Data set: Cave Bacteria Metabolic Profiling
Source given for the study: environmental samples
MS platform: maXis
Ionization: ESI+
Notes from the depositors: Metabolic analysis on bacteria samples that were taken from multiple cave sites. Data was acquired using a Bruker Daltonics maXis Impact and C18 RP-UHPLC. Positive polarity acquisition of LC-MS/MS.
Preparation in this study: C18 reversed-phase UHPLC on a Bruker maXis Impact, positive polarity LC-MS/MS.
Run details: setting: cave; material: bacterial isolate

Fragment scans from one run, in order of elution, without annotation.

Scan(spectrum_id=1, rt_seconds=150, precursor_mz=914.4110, mz_array=[914.417, 699.338, 698.333, 681.327, 671.329, 670.337, 585.251, 584.271, 583.269, 555.280, 484.203, 456.200, 438.201, 369.173, 333.150, 332.143, 314.173, 244.129, 240.133, 229.155, 217.118, 129.104], intensity_array=[100, 14, 46, 12, 22, 16, 17, 32, 73, 35, 28, 15, 17, 13, 14, 78, 20, 23, 18, 22, 38, 18])

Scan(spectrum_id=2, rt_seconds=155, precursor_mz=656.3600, mz_array=[656.360, 638.348, 542.298, 541.297, 523.286, 440.250, 422.239, 333.148, 332.145, 331.160, 314.135, 313.152, 312.192, 294.180, 235.093, 230.113, 217.118, 212.102, 211.144, 185.092, 183.149, 157.097], intensity_array=[24, 7, 6, 22, 14, 16, 7, 15, 100, 12, 11, 6, 16, 8, 20, 27, 13, 7, 24, 30, 30, 16])

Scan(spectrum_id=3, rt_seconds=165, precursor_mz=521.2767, mz_array=[315.173, 314.171, 245.113, 244.128, 227.106, 226.120, 218.120, 217.119, 213.122, 211.145, 201.124, 199.107, 195.114, 183.149, 147.078, 130.050, 129.102, 126.056, 120.080, 110.071, 102.055, 86.096], intensity_array=[7, 100, 7, 20, 4, 3, 3, 84, 5, 13, 5, 6, 8, 22, 5, 4, 11, 4, 3, 11, 3, 5])

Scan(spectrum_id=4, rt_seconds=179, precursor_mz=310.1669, mz_array=[308.099, 300.168, 264.112, 262.101, 247.089, 245.167, 245.127, 244.164, 219.092, 217.134, 197.070, 182.080, 181.076, 169.076, 154.064, 151.090, 147.112, 130.087, 129.100, 120.081, 104.051, 84.082], intensity_array=[18, 5, 10, 13, 8, 11, 9, 36, 12, 12, 5, 14, 100, 6, 12, 6, 17, 14, 17, 11, 6, 5])

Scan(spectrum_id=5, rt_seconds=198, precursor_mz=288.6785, mz_array=[252.154, 251.151, 224.159, 223.155, 206.128, 181.107, 179.136, 178.134, 155.091, 149.107, 138.066, 120.080, 116.070, 111.073, 110.071, 108.044, 95.060, 93.045, 86.098], intensity_array=[3, 12, 6, 33, 8, 2, 6, 38, 3, 2, 4, 2, 18, 7, 100, 5, 6, 4, 3])

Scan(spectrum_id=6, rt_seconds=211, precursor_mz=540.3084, mz_array=[537.301, 426.271, 409.243, 391.232, 312.190, 308.197, 230.114, 228.134, 216.142, 215.139, 212.103, 211.145, 201.141, 200.140, 195.114, 183.149, 183.113, 169.133, 167.118, 155.118, 141.103, 86.098], intensity_array=[9, 7, 13, 10, 7, 17, 6, 8, 12, 100, 6, 12, 8, 71, 10, 16, 14, 6, 6, 20, 12, 9])

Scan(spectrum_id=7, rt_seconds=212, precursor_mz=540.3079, mz_array=[537.301, 409.245, 391.234, 316.187, 308.197, 294.179, 230.113, 228.134, 216.143, 215.139, 212.104, 211.144, 201.129, 200.139, 195.113, 187.107, 183.149, 183.113, 167.117, 155.118, 141.103, 86.098], intensity_array=[8, 10, 7, 6, 9, 5, 9, 5, 11, 100, 6, 14, 6, 50, 10, 7, 15, 15, 5, 19, 9, 10])

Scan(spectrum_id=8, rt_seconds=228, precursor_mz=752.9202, mz_array=[653.361, 639.350, 638.346, 620.336, 540.280, 537.302, 453.244, 391.232, 357.189, 340.160, 326.208, 316.187, 308.195, 244.130, 230.113, 229.154, 226.118, 216.143, 215.139, 198.124, 183.150, 173.127], intensity_array=[21, 10, 20, 8, 8, 10, 19, 8, 8, 36, 11, 10, 9, 10, 15, 16, 28, 12, 100, 8, 8, 10])

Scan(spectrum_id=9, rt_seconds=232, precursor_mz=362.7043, mz_array=[337.223, 302.149, 257.126, 252.132, 246.132, 245.128, 240.172, 229.134, 224.139, 218.137, 217.133, 193.132, 188.145, 183.148, 172.113, 155.081, 138.128, 132.082, 127.086, 120.080, 117.074, 116.071], intensity_array=[12, 6, 6, 17, 9, 49, 11, 7, 6, 16, 100, 5, 7, 48, 8, 94, 9, 6, 27, 22, 6, 70])

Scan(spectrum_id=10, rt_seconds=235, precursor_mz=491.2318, mz_array=[326.204, 279.137, 278.149, 273.160, 252.125, 251.121, 245.163, 245.131, 229.153, 226.118, 217.134, 214.126, 213.123, 206.100, 183.149, 169.133, 132.083, 130.065, 120.082, 116.071, 110.072, 104.053], intensity_array=[6, 4, 4, 4, 5, 14, 3, 5, 10, 4, 6, 14, 100, 9, 6, 4, 5, 5, 9, 21, 5, 5])

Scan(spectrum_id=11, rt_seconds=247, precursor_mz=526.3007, mz_array=[526.299, 414.223, 413.218, 395.227, 313.172, 312.169, 284.174, 268.144, 267.149, 229.156, 228.157, 227.153, 216.140, 215.139, 181.097, 172.095, 171.091, 169.133, 158.084, 155.082, 144.081, 116.070], intensity_array=[27, 12, 56, 71, 13, 54, 34, 23, 20, 17, 19, 92, 16, 100, 56, 13, 96, 13, 55, 13, 25, 18])

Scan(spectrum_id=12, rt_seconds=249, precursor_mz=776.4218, mz_array=[774.377, 726.420, 725.415, 708.401, 626.349, 584.325, 583.322, 455.264, 395.265, 355.160, 342.180, 331.160, 326.204, 297.199, 296.196, 246.115, 245.113, 230.114, 229.154, 197.129, 183.149, 169.133], intensity_array=[23, 9, 16, 9, 10, 10, 29, 14, 9, 10, 18, 13, 8, 8, 17, 15, 100, 26, 16, 14, 9, 14])

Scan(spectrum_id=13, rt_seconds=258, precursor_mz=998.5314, mz_array=[998.532, 884.479, 883.465, 724.407, 673.322, 519.260, 482.289, 481.283, 480.279, 383.227, 366.220, 365.216, 338.229, 337.222, 326.205, 275.136, 252.135, 230.112, 213.123, 211.144, 183.152, 155.080], intensity_array=[25, 8, 7, 10, 8, 7, 9, 22, 100, 8, 10, 55, 8, 25, 12, 14, 8, 7, 7, 8, 6, 8])

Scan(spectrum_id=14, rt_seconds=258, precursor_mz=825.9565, mz_array=[726.417, 725.414, 707.402, 626.348, 584.325, 583.323, 455.264, 397.244, 395.263, 344.181, 331.157, 298.177, 296.195, 245.123, 244.129, 230.114, 229.155, 229.118, 227.103, 211.142, 199.108, 197.128], intensity_array=[14, 33, 22, 14, 21, 51, 14, 13, 20, 100, 23, 13, 19, 15, 12, 42, 23, 23, 50, 13, 24, 19])

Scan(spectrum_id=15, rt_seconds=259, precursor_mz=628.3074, mz_array=[628.313, 400.158, 374.183, 326.205, 324.134, 305.119, 304.109, 303.107, 302.122, 276.117, 275.115, 263.139, 230.156, 230.110, 229.155, 213.122, 212.145, 211.143, 208.039, 184.151, 183.150, 116.071], intensity_array=[15, 40, 26, 19, 25, 16, 15, 56, 14, 30, 91, 17, 18, 17, 65, 26, 18, 100, 14, 17, 90, 31])

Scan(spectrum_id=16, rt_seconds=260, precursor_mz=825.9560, mz_array=[823.421, 707.409, 584.327, 583.323, 360.190, 344.180, 331.163, 326.207, 296.198, 245.120, 244.129, 230.113, 229.155, 229.119, 227.102, 213.123, 212.108, 205.132, 199.108, 183.152, 169.134, 120.083], intensity_array=[23, 19, 28, 45, 26, 100, 41, 42, 29, 26, 43, 64, 48, 24, 33, 34, 27, 26, 29, 25, 29, 23])

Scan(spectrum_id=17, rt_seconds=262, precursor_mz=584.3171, mz_array=[558.020, 369.238, 360.192, 356.170, 326.207, 263.137, 260.121, 259.118, 244.128, 232.128, 231.124, 229.155, 217.130, 216.124, 212.145, 211.144, 197.130, 184.152, 183.149, 164.046, 146.034, 116.070], intensity_array=[11, 6, 12, 6, 17, 11, 7, 36, 5, 19, 100, 19, 6, 6, 7, 46, 6, 13, 56, 12, 12, 18])

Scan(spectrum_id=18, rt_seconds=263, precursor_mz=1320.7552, mz_array=[1320.755, 1001.486, 978.582, 977.577, 928.495, 927.494, 926.499, 850.535, 827.432, 682.388, 584.325, 583.315, 492.318, 455.260, 395.263, 327.205, 326.203, 296.199, 245.116, 230.113, 229.153, 197.129], intensity_array=[100, 16, 17, 36, 14, 53, 90, 14, 23, 14, 23, 32, 15, 21, 16, 15, 29, 25, 18, 14, 23, 36])

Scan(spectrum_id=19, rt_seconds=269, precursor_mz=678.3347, mz_array=[678.330, 563.267, 450.186, 354.139, 353.134, 327.209, 327.144, 326.206, 326.143, 325.140, 258.062, 244.128, 240.050, 230.157, 229.155, 212.146, 211.144, 184.152, 183.149, 120.080, 116.071, 86.097], intensity_array=[4, 7, 9, 12, 54, 5, 4, 23, 22, 100, 17, 4, 8, 4, 13, 9, 56, 12, 64, 3, 16, 4])

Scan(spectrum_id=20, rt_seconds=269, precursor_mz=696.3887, mz_array=[638.347, 584.327, 583.320, 487.279, 455.261, 428.213, 427.267, 342.179, 331.160, 326.208, 246.120, 245.115, 229.153, 226.119, 217.133, 212.141, 211.144, 200.138, 199.108, 183.151, 155.116, 120.081], intensity_array=[16, 13, 45, 12, 21, 26, 14, 28, 14, 15, 14, 100, 32, 11, 21, 11, 13, 29, 12, 18, 10, 22])

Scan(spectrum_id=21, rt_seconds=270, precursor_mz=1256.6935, mz_array=[1032.602, 926.486, 843.398, 828.424, 827.429, 654.354, 653.356, 584.326, 583.323, 472.289, 453.246, 373.184, 360.188, 344.185, 342.178, 340.154, 327.209, 326.207, 246.117, 245.113, 244.129, 211.140], intensity_array=[11, 15, 13, 35, 81, 14, 35, 22, 53, 15, 12, 12, 13, 19, 12, 13, 14, 18, 20, 100, 19, 16])

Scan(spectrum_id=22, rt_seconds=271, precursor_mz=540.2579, mz_array=[540.260, 444.211, 443.205, 328.140, 310.151, 302.155, 301.152, 300.148, 281.130, 233.108, 229.154, 225.066, 213.123, 211.144, 196.088, 183.149, 169.078, 159.091, 155.082, 129.101, 126.056, 116.070], intensity_array=[41, 4, 11, 3, 5, 9, 25, 100, 4, 4, 5, 4, 8, 4, 3, 8, 5, 3, 4, 6, 3, 6])

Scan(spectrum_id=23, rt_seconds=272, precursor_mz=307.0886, mz_array=[307.089, 220.046, 216.128, 214.053, 213.134, 213.048, 203.104, 196.079, 183.091, 182.084, 181.075, 164.062, 153.064, 142.114, 139.080, 125.035, 125.005, 119.084, 110.071, 97.013, 94.062, 91.055], intensity_array=[100, 5, 5, 8, 5, 11, 6, 7, 39, 93, 6, 5, 9, 5, 6, 5, 9, 7, 9, 7, 5, 7])

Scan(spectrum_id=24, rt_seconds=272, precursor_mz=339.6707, mz_array=[326.146, 325.139, 324.096, 296.101, 294.163, 259.065, 258.062, 257.078, 241.052, 240.053, 231.123, 227.080, 213.064, 212.078, 212.058, 199.089, 195.055, 185.071, 167.060, 116.070, 110.071, 95.025], intensity_array=[28, 64, 10, 15, 11, 12, 65, 12, 12, 60, 22, 10, 35, 19, 22, 14, 19, 89, 100, 31, 11, 12])

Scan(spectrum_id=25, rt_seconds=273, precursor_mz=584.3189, mz_array=[558.013, 361.193, 360.193, 356.168, 327.206, 326.205, 264.142, 263.140, 260.122, 259.118, 232.125, 231.124, 229.154, 212.147, 211.144, 197.166, 184.151, 183.149, 175.061, 164.045, 146.035, 116.071], intensity_array=[8, 6, 14, 17, 5, 15, 5, 15, 11, 50, 15, 100, 22, 5, 45, 6, 5, 69, 7, 10, 13, 17])

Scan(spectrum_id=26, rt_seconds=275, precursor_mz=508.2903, mz_array=[508.291, 412.241, 411.240, 394.229, 393.226, 366.236, 365.232, 326.208, 281.149, 267.165, 266.164, 253.153, 252.149, 229.154, 197.093, 156.103, 116.070], intensity_array=[29, 4, 12, 3, 7, 8, 28, 3, 5, 2, 13, 21, 100, 4, 3, 3, 2])

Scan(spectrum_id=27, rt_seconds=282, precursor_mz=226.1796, mz_array=[212.125, 212.078, 186.077, 185.070, 181.077, 179.061, 168.066, 167.061, 166.057, 159.067, 144.042, 141.061, 140.078, 140.048, 134.067, 130.084, 128.966, 125.066, 114.948, 108.082, 105.043, 95.088], intensity_array=[6, 10, 6, 43, 6, 9, 7, 100, 6, 6, 7, 7, 7, 35, 6, 10, 6, 7, 7, 6, 6, 6])

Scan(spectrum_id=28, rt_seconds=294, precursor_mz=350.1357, mz_array=[325.145, 297.121, 288.118, 276.117, 275.127, 274.115, 268.119, 262.121, 258.107, 253.114, 246.105, 245.117, 244.107, 239.116, 238.109, 233.189, 232.108, 216.099, 215.104, 209.105, 208.101, 203.103], intensity_array=[41, 32, 54, 82, 33, 27, 44, 100, 24, 28, 47, 26, 35, 30, 62, 24, 66, 24, 31, 29, 24, 23])

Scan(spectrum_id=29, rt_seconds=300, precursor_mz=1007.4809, mz_array=[1007.482, 805.324, 763.170, 761.180, 683.271, 621.302, 481.288, 480.278, 392.205, 383.229, 366.227, 365.213, 341.177, 338.228, 337.223, 317.146, 252.132, 230.118, 217.138, 211.144, 183.146, 84.087], intensity_array=[100, 2, 2, 2, 2, 2, 2, 5, 2, 2, 3, 3, 2, 3, 3, 2, 2, 3, 2, 2, 3, 2])

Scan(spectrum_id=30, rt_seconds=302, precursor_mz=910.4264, mz_array=[910.428, 797.337, 683.269, 649.326, 628.303, 627.312, 539.264, 531.212, 428.211, 405.210, 399.207, 384.229, 383.219, 372.017, 292.129, 233.099, 230.164, 229.152, 215.137, 213.088, 212.134, 195.072], intensity_array=[100, 10, 3, 5, 3, 3, 4, 4, 4, 5, 3, 4, 4, 3, 4, 4, 3, 10, 6, 5, 4, 3])

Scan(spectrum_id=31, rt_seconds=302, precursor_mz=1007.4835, mz_array=[1007.479, 801.886, 451.127, 445.343, 338.224, 326.199, 255.143, 243.150, 229.152, 227.097, 215.136, 203.141, 201.121, 188.114, 183.152, 171.068, 153.063, 141.035, 129.108, 116.073, 115.086, 86.099], intensity_array=[100, 6, 6, 6, 6, 6, 6, 6, 11, 7, 7, 7, 6, 7, 9, 6, 6, 7, 8, 6, 6, 14])

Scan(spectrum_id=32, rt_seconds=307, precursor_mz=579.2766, mz_array=[579.276, 533.272, 468.248, 433.208, 432.208, 383.171, 382.171, 363.184, 360.192, 353.162, 335.154, 255.112, 244.168, 235.110, 213.123, 199.107, 188.067, 138.052, 136.076, 130.070, 127.052, 110.071], intensity_array=[100, 7, 8, 11, 69, 8, 15, 7, 8, 7, 18, 11, 8, 10, 13, 8, 13, 13, 9, 7, 7, 12])

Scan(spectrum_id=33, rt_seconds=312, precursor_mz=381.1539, mz_array=[381.152, 231.155, 231.125, 216.075, 213.131, 199.076, 194.026, 187.080, 186.105, 185.072, 178.098, 163.060, 158.101, 146.034, 130.050, 110.072, 109.057, 105.034, 102.049, 88.037, 79.056, 77.038], intensity_array=[41, 8, 34, 8, 8, 7, 9, 10, 9, 13, 9, 8, 8, 42, 8, 30, 9, 100, 8, 8, 8, 9])

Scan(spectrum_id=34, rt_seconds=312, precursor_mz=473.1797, mz_array=[358.126, 331.125, 330.122, 312.123, 304.048, 259.105, 251.770, 241.132, 231.105, 225.083, 224.081, 221.059, 213.062, 185.070, 183.144, 168.062, 167.060, 148.060, 116.072, 110.072, 102.059, 86.099], intensity_array=[13, 18, 100, 14, 9, 8, 8, 11, 10, 9, 16, 8, 25, 19, 9, 10, 8, 8, 17, 9, 8, 9])

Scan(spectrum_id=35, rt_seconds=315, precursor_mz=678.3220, mz_array=[663.385, 548.317, 451.177, 450.175, 419.268, 354.128, 353.122, 327.208, 326.207, 326.130, 325.128, 324.207, 312.192, 258.049, 240.039, 229.154, 212.146, 211.143, 184.155, 183.148, 169.132, 116.071], intensity_array=[6, 5, 6, 15, 6, 13, 52, 6, 23, 21, 100, 8, 5, 25, 15, 13, 10, 47, 9, 70, 7, 22])

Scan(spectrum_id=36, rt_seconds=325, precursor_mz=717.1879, mz_array=[717.188, 703.170, 659.168, 658.163, 657.170, 647.152, 646.156, 645.159, 644.159, 639.154, 619.367, 515.308, 485.173, 361.220, 360.184, 349.151, 245.110, 229.157, 217.124, 169.130, 130.106, 129.099], intensity_array=[100, 12, 17, 14, 13, 19, 25, 16, 49, 10, 10, 9, 12, 14, 14, 11, 11, 14, 19, 16, 10, 16])

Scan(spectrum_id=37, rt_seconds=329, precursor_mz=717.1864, mz_array=[717.188, 702.160, 701.175, 661.165, 660.161, 659.161, 658.174, 657.167, 648.154, 647.159, 646.157, 645.161, 644.156, 641.152, 640.163, 639.156, 626.158, 588.131, 587.144, 311.069, 213.089, 171.112], intensity_array=[100, 7, 7, 10, 9, 16, 18, 23, 9, 14, 29, 14, 49, 6, 6, 8, 6, 6, 7, 5, 5, 5])

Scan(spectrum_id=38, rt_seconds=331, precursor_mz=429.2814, mz_array=[429.280, 389.207, 388.236, 387.235, 353.170, 332.314, 305.138, 287.140, 286.097, 283.180, 279.150, 249.081, 247.180, 218.087, 210.086, 205.149, 205.097, 182.049, 133.063, 126.053, 112.088, 110.071], intensity_array=[100, 4, 4, 13, 4, 4, 4, 4, 4, 4, 5, 5, 5, 7, 4, 4, 3, 3, 12, 4, 7, 4])

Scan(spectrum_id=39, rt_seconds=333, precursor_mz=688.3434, mz_array=[573.279, 461.201, 460.196, 365.147, 364.150, 363.145, 337.156, 336.152, 335.150, 327.207, 326.207, 279.091, 269.072, 268.069, 251.063, 250.062, 229.156, 212.148, 211.143, 184.151, 183.149, 116.071], intensity_array=[6, 7, 21, 5, 11, 52, 3, 27, 100, 8, 24, 3, 4, 24, 3, 6, 10, 7, 84, 10, 53, 12])

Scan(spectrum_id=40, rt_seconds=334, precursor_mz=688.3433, mz_array=[574.284, 573.276, 461.198, 460.196, 365.151, 364.146, 363.145, 337.159, 336.152, 335.150, 327.207, 326.206, 269.074, 268.071, 251.066, 250.060, 229.153, 212.146, 211.144, 184.151, 183.149, 116.070], intensity_array=[2, 3, 7, 13, 2, 19, 58, 2, 22, 100, 3, 21, 6, 26, 3, 11, 11, 7, 65, 13, 73, 13])

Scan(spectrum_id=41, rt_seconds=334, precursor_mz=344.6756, mz_array=[336.151, 335.149, 280.082, 279.086, 269.071, 268.071, 267.087, 251.062, 250.060, 240.080, 231.123, 222.068, 206.155, 185.072, 167.059, 158.093, 140.050, 135.068, 116.070, 106.036, 105.034, 86.098], intensity_array=[14, 100, 5, 4, 4, 31, 8, 5, 42, 6, 4, 5, 4, 5, 7, 4, 5, 4, 29, 4, 26, 4])

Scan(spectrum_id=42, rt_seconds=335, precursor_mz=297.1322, mz_array=[281.080, 236.147, 187.098, 182.121, 171.083, 165.020, 158.087, 145.101, 135.083, 134.076, 133.065, 129.108, 129.054, 124.041, 123.080, 116.069, 110.071, 106.074, 105.071, 98.109, 95.088, 83.064], intensity_array=[14, 6, 7, 6, 6, 6, 6, 14, 6, 6, 100, 6, 6, 7, 6, 9, 12, 10, 15, 7, 12, 6])

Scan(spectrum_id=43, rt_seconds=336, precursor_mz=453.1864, mz_array=[453.186, 397.696, 345.860, 296.047, 280.174, 272.187, 268.074, 252.171, 206.163, 199.079, 193.111, 189.023, 183.150, 175.090, 163.083, 159.089, 139.092, 129.144, 129.108, 120.063, 116.071, 110.070], intensity_array=[100, 8, 7, 7, 8, 7, 7, 7, 7, 7, 7, 6, 14, 10, 7, 7, 7, 7, 6, 8, 7, 9])

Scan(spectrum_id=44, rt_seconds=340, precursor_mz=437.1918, mz_array=[437.192, 384.161, 322.170, 304.843, 297.242, 276.158, 234.101, 232.078, 211.146, 173.133, 173.102, 166.074, 156.115, 151.087, 124.090, 120.082, 110.106, 109.078, 100.083, 95.100, 95.036, 84.047], intensity_array=[100, 11, 11, 10, 28, 14, 10, 10, 13, 12, 9, 10, 14, 10, 10, 10, 11, 9, 11, 11, 10, 9])

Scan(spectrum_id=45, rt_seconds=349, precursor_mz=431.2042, mz_array=[320.133, 279.133, 268.178, 223.132, 208.112, 175.118, 170.094, 164.941, 134.068, 133.065, 130.068, 129.106, 123.089, 120.080, 119.086, 110.071, 105.071, 103.056, 98.987, 85.029, 79.056, 63.916], intensity_array=[4, 5, 4, 4, 5, 7, 5, 4, 14, 100, 4, 5, 4, 11, 16, 8, 16, 5, 5, 5, 5, 4])

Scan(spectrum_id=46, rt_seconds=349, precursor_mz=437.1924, mz_array=[437.191, 390.235, 375.203, 356.131, 303.120, 277.141, 260.092, 244.130, 239.254, 222.154, 196.103, 175.109, 146.059, 144.075, 129.102, 127.081, 123.122, 115.058, 115.035, 113.071, 102.056, 101.008], intensity_array=[100, 11, 10, 10, 32, 10, 10, 11, 11, 11, 11, 17, 12, 11, 10, 11, 12, 12, 12, 10, 10, 10])

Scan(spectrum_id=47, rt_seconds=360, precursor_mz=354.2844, mz_array=[339.059, 338.093, 331.208, 329.101, 311.079, 310.097, 282.105, 255.092, 254.871, 219.151, 163.134, 156.077, 145.098, 137.046, 136.087, 134.072, 133.066, 122.068, 103.075, 103.036, 101.099, 87.043], intensity_array=[7, 8, 9, 7, 9, 13, 13, 7, 7, 7, 8, 7, 7, 8, 8, 7, 26, 8, 100, 6, 15, 10])

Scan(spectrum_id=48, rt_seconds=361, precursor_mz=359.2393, mz_array=[359.240, 314.131, 311.079, 296.121, 213.063, 193.086, 185.113, 185.070, 167.061, 156.090, 153.077, 145.100, 134.086, 133.065, 119.084, 116.073, 111.091, 111.040, 110.085, 105.063, 84.085, 79.054], intensity_array=[100, 8, 3, 2, 3, 2, 3, 16, 11, 4, 2, 3, 2, 19, 3, 3, 2, 3, 3, 2, 3, 2])

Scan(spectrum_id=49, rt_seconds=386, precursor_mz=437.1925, mz_array=[437.192, 413.071, 360.201, 352.128, 323.121, 319.177, 305.110, 299.251, 290.136, 245.075, 231.088, 204.023, 195.122, 189.038, 168.070, 155.091, 142.128, 135.114, 135.085, 132.079, 119.088, 102.056], intensity_array=[100, 10, 9, 8, 8, 9, 8, 16, 8, 9, 11, 10, 9, 8, 10, 19, 10, 9, 9, 9, 9, 9])

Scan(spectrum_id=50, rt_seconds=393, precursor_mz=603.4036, mz_array=[603.404, 528.279, 458.160, 442.219, 385.195, 349.206, 338.316, 331.089, 326.210, 311.086, 289.185, 275.138, 251.036, 230.029, 228.178, 174.015, 157.063, 156.080, 146.139, 141.056, 110.073, 89.060], intensity_array=[100, 4, 4, 4, 4, 4, 5, 5, 4, 5, 4, 4, 5, 4, 5, 4, 4, 4, 4, 4, 9, 5])

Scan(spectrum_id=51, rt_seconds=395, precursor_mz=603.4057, mz_array=[603.402, 594.806, 569.253, 430.712, 417.158, 400.185, 375.237, 368.148, 338.217, 335.239, 317.209, 304.062, 288.979, 286.188, 263.114, 253.131, 211.041, 183.090, 162.900, 159.117, 129.101, 97.080], intensity_array=[100, 8, 7, 8, 7, 7, 7, 7, 7, 7, 7, 9, 7, 7, 7, 7, 8, 8, 7, 8, 8, 9])

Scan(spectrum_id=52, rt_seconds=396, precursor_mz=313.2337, mz_array=[313.234, 296.301, 295.199, 262.144, 237.229, 226.138, 188.095, 182.125, 179.036, 177.139, 173.790, 153.136, 151.031, 149.059, 145.098, 137.097, 116.968, 115.052, 110.070, 107.057, 105.034, 98.097], intensity_array=[100, 8, 8, 6, 6, 7, 7, 6, 7, 7, 6, 8, 6, 10, 9, 7, 8, 6, 6, 7, 10, 7])

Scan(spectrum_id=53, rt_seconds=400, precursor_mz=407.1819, mz_array=[407.182, 391.274, 384.176, 360.283, 297.155, 296.147, 295.117, 283.273, 279.958, 252.250, 215.074, 197.137, 191.105, 184.106, 164.118, 163.078, 156.073, 151.978, 140.066, 132.079, 105.072, 95.092], intensity_array=[100, 6, 5, 9, 6, 16, 5, 6, 6, 6, 5, 5, 5, 6, 6, 6, 6, 6, 5, 6, 5, 7])

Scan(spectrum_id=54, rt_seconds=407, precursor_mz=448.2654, mz_array=[448.265, 446.259, 411.973, 405.191, 389.237, 388.245, 342.843, 337.155, 336.142, 276.117, 250.800, 209.033, 208.130, 195.033, 192.066, 190.128, 162.124, 141.087, 121.099, 113.060, 101.058, 81.035], intensity_array=[100, 18, 18, 18, 26, 88, 21, 31, 65, 38, 18, 20, 18, 17, 22, 21, 18, 18, 17, 17, 17, 24])

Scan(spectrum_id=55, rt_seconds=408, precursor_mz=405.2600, mz_array=[405.260, 366.285, 363.199, 348.345, 330.155, 322.189, 317.213, 310.253, 267.017, 262.099, 251.175, 242.060, 225.075, 224.125, 222.091, 197.084, 165.054, 142.059, 139.090, 133.065, 125.957, 110.069], intensity_array=[100, 7, 8, 6, 7, 7, 6, 6, 7, 7, 7, 10, 6, 7, 7, 6, 6, 7, 8, 13, 7, 7])

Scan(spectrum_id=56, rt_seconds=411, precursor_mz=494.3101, mz_array=[494.313, 434.298, 353.304, 337.177, 324.161, 323.167, 322.162, 304.154, 295.186, 277.162, 276.160, 261.131, 260.152, 258.143, 243.057, 235.128, 218.126, 217.120, 203.109, 198.140, 189.129, 175.110], intensity_array=[27, 13, 12, 13, 13, 36, 100, 24, 16, 16, 46, 13, 12, 14, 15, 15, 12, 16, 23, 12, 17, 16])

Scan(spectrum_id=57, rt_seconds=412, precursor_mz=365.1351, mz_array=[365.134, 343.115, 327.256, 327.218, 320.927, 297.238, 257.231, 239.140, 236.124, 209.116, 191.132, 183.188, 181.132, 179.012, 175.145, 174.055, 171.115, 167.916, 159.082, 139.897, 116.090, 91.052], intensity_array=[100, 11, 12, 10, 16, 10, 11, 11, 14, 11, 12, 10, 10, 11, 10, 10, 12, 12, 11, 11, 13, 12])

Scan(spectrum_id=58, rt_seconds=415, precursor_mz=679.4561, mz_array=[679.457, 677.417, 634.757, 587.750, 533.666, 498.286, 467.210, 403.133, 379.225, 371.182, 366.138, 365.136, 343.211, 327.207, 315.198, 258.156, 255.226, 243.091, 151.153, 142.052, 140.073, 116.069], intensity_array=[100, 5, 5, 4, 4, 4, 6, 4, 4, 4, 5, 8, 4, 4, 6, 4, 4, 4, 4, 4, 4, 4])

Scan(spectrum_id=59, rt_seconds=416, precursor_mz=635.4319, mz_array=[635.433, 618.081, 611.816, 573.343, 539.310, 508.198, 475.025, 474.241, 464.183, 460.708, 423.200, 384.075, 366.140, 365.135, 343.225, 269.233, 267.079, 197.025, 177.113, 164.031, 159.109, 116.073], intensity_array=[100, 3, 3, 4, 3, 3, 3, 3, 3, 3, 3, 3, 4, 11, 4, 3, 3, 4, 4, 3, 3, 3])

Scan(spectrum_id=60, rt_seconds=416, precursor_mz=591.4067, mz_array=[591.407, 531.288, 453.344, 394.144, 393.225, 365.140, 359.206, 321.244, 319.216, 309.170, 304.235, 282.140, 281.123, 215.208, 189.085, 186.148, 163.108, 155.091, 146.103, 143.118, 96.054, 84.080], intensity_array=[100, 2, 2, 1, 1, 3, 1, 1, 1, 1, 1, 1, 1, 1, 1, 1, 1, 1, 1, 2, 1, 1])
